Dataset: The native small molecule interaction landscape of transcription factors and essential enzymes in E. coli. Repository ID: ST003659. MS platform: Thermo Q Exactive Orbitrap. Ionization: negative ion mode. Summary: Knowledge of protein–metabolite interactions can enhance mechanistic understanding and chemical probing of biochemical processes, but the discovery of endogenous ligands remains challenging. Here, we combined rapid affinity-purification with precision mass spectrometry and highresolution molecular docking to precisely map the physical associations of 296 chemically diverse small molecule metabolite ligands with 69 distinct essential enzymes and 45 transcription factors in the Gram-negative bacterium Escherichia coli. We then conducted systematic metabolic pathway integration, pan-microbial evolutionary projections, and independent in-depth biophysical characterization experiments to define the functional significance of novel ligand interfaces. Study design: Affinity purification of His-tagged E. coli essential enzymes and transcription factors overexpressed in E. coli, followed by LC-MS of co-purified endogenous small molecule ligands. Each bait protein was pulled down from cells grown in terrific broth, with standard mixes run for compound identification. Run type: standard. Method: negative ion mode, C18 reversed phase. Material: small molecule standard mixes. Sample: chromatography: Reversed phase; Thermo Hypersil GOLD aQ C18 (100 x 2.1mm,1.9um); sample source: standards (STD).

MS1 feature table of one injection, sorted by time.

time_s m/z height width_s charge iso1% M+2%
62 237.871 1.4e4 21 - - -
62 345.061 1.3e4 30 - - -
62 298.943 1.1e4 6 - - -
63 173.957 9.0e4 180 - - -
63 285.081 7.5e4 14 - - -
63 301.998 3.9e4 27 - - -
63 284.885 3.8e4 45 - - -
63 240.870 2.9e4 27 - - -
63 274.003 2.6e4 29 - - -
63 370.056 2.2e4 24 - - -
63 218.045 1.9e4 4 - - -
63 238.870 1.7e4 25 - - -
63 257.049 1.5e4 33 - - -
63 166.934 1.2e4 21 - - -
63 185.008 8.7e3 10 - - -
64 156.942 8.5e4 87 - - -
64 256.890 8.4e4 83 - - -
64 283.061 2.4e4 8 - - -
64 188.954 2.3e4 54 - - -
64 327.051 2.0e4 7 - - -
64 216.949 1.8e4 12 - - -
64 201.022 1.4e4 66 - - -
64 344.860 1.1e4 6 - - -
65 319.046 4.9e4 25 - - -
65 230.911 3.0e4 124 - - -
65 224.927 2.7e4 54 - - -
65 204.932 2.1e4 55 - - -
65 226.922 1.1e4 30 - - -
65 305.030 1.0e4 22 - - -
66 349.056 7.8e4 23 1 19 -
66 236.979 4.1e4 29 - - -
66 357.098 2.8e4 21 - - -
66 272.883 1.8e4 19 - - -
66 234.872 1.3e4 29 - - -
66 170.944 1.3e4 67 - - -
66 371.117 1.0e4 17 - - -
66 254.934 1.0e4 38 - - -
66 347.971 9.2e3 19 - - -
67 232.924 9.2e4 58 - - -
67 179.034 6.8e4 41 - - -
67 234.920 1.7e4 28 - - -
67 313.036 1.4e4 20 - - -
68 208.934 4.2e4 22 - - -
68 316.889 2.4e4 42 - - -
68 338.031 2.1e4 7 - - -
68 233.924 1.7e4 20 - - -
68 245.045 1.2e4 21 - - -
68 360.081 1.2e4 17 - - -
68 239.871 9.5e3 15 - - -
68 262.894 6.8e3 9 - - -
69 389.085 6.5e4 12 - - -
69 210.931 2.2e4 17 - - -
69 445.043 1.3e4 4 - - -
69 150.982 1.1e4 36 - - -
71 288.894 2.6e4 35 - - -
71 271.061 1.8e4 11 - - -
71 172.969 1.3e4 18 - - -
71 331.082 1.1e4 23 - - -
71 356.838 7.7e3 7 - - -
71 344.884 7.3e3 20 - - -
71 289.035 7.3e3 9 - - -
72 194.905 6.6e4 52 - - -
72 244.985 2.7e4 14 - - -
72 348.849 1.2e4 55 - - -
72 394.866 9.8e3 18 - - -
72 218.903 8.5e3 10 - - -
72 362.833 7.9e3 17 - - -
73 406.902 1.2e5 41 - - -
73 311.056 6.2e4 17 1 20 -
73 180.988 1.8e4 22 - - -
73 400.829 8.4e3 13 - - -
73 289.882 7.0e3 11 - - -
74 328.925 1.3e5 35 1 17 32
74 348.861 2.7e4 38 - - -
74 408.898 1.8e4 34 - - -
74 238.889 1.6e4 55 - - -
74 256.922 1.5e4 53 - - -
74 176.894 1.4e4 25 - - -
74 228.927 1.3e4 25 - - -
74 195.905 1.3e4 24 - - -
74 246.008 1.3e4 32 - - -
74 437.124 1.1e4 25 - - -
74 286.913 8.9e3 13 - - -
74 215.128 7.1e3 10 - - -
74 230.904 7.1e3 10 - - -
74 420.840 6.3e3 11 - - -
75 214.926 6.4e4 46 - - -
75 250.947 6.1e4 35 - - -
75 278.942 6.1e4 46 - - -
75 200.965 2.6e4 40 - - -
75 252.945 1.6e4 38 - - -
75 154.959 1.2e4 35 - - -
75 210.950 1.1e4 32 - - -
75 284.918 1.0e4 34 - - -
75 419.096 1.0e4 7 - - -
76 259.061 3.7e4 14 - - -
76 228.960 3.4e4 52 - - -
76 407.902 2.8e4 35 - - -
76 182.954 2.1e4 45 - - -
76 437.087 1.2e4 23 - - -
76 256.955 1.0e4 25 - - -
76 272.877 7.9e3 12 - - -
76 215.926 6.7e3 10 - - -
77 178.977 6.0e4 61 - - -
77 173.043 2.9e4 32 - - -
77 303.051 2.5e4 27 - - -
77 269.049 9.6e3 27 - - -
77 259.119 7.8e3 11 - - -
77 212.019 7.2e3 6 - - -
77 331.920 5.8e3 9 - - -
78 207.011 7.0e4 22 1 10 -
78 232.937 4.9e4 42 - - -
78 310.914 2.3e4 39 - - -
78 408.827 1.8e4 31 - - -
78 356.920 1.8e4 43 - - -
78 314.886 1.1e4 35 - - -
78 462.796 9.4e3 8 - - -
78 340.862 6.8e3 11 - - -
79 380.054 1.3e4 6 - - -
79 390.845 7.3e3 6 - - -
81 454.834 1.5e4 33 - - -
81 376.856 1.5e4 34 - - -
81 308.008 9.4e3 23 - - -
81 356.838 7.4e3 8 - - -
82 222.914 2.1e4 79 - - -
82 215.071 1.6e4 8 - - -
82 264.963 1.3e4 41 - - -
82 455.098 1.2e4 23 - - -
82 430.824 7.2e3 16 - - -
83 260.932 3.4e4 46 - - -
83 251.071 2.3e4 4 - - -
83 261.077 1.8e4 23 - - -
83 223.076 1.3e4 4 - - -
83 342.940 1.3e4 45 - - -
83 213.055 1.3e4 12 - - -
83 280.939 1.0e4 23 - - -
83 173.081 8.6e3 34 - - -
83 370.859 7.7e3 9 - - -
83 297.243 7.2e3 13 - - -
83 404.861 6.5e3 8 - - -
84 306.937 3.7e4 55 - - -
84 273.134 9.6e3 20 - - -
84 234.933 9.3e3 32 - - -
86 243.066 9.3e4 21 1 17 -
86 437.109 3.2e4 4 - - -
86 315.051 2.4e4 11 - - -
86 160.039 7.1e3 20 - - -
87 359.077 7.0e4 6 1 17 -
87 315.087 6.5e4 6 - - -
87 254.058 2.5e4 4 - - -
87 276.931 1.1e4 17 - - -
87 255.066 9.1e3 7 - - -
88 211.097 1.3e4 18 - - -
88 333.032 1.1e4 4 - - -
88 173.117 7.6e3 10 - - -
91 269.082 7.2e3 20 - - -
91 380.855 6.7e3 10 - - -
92 266.890 7.1e3 13 - - -
93 281.082 9.5e4 9 1 21 -
93 311.092 4.3e4 4 - - -
93 325.072 3.6e4 6 - - -
93 451.103 1.3e4 45 - - -
93 345.029 1.2e4 21 - - -
93 169.086 1.1e4 9 - - -
93 197.060 1.1e4 9 - - -
93 164.997 9.2e3 30 - - -
94 226.063 1.1e5 27 1 14 -
94 241.087 1.0e5 18 1 18 -
94 211.076 1.0e5 10 1 13 -
94 274.049 6.5e4 6 - - -
94 266.089 5.2e4 6 - - -
94 208.083 5.1e4 6 - - -
94 214.063 4.7e4 21 - - -
94 214.027 4.3e4 7 - - -
94 230.058 3.6e4 8 - - -
94 245.082 2.8e4 7 - - -
94 237.092 1.5e4 14 - - -
94 215.034 1.2e4 6 - - -
95 299.096 1.0e5 64 - - -
95 229.087 7.3e4 13 1 18 -
95 296.883 3.4e4 115 - - -
95 301.072 1.9e4 40 - - -
95 257.045 1.3e4 8 - - -
95 229.050 1.2e4 13 - - -
95 420.918 1.0e4 32 - - -
95 262.894 8.4e3 17 - - -
95 246.901 8.4e3 11 - - -
95 362.851 6.6e3 10 - - -
96 237.895 8.3e3 9 - - -
97 331.082 2.0e4 10 - - -
97 438.814 8.6e3 9 - - -
97 327.087 7.9e3 6 - - -
98 254.919 1.4e4 82 - - -
98 270.053 8.8e3 28 - - -
98 197.946 7.5e3 25 - - -
99 186.914 3.3e4 120 - - -
99 286.976 1.0e4 8 - - -
99 300.870 9.3e3 14 - - -
100 303.051 7.2e4 7 - - -
100 317.103 5.6e4 11 1 16 -
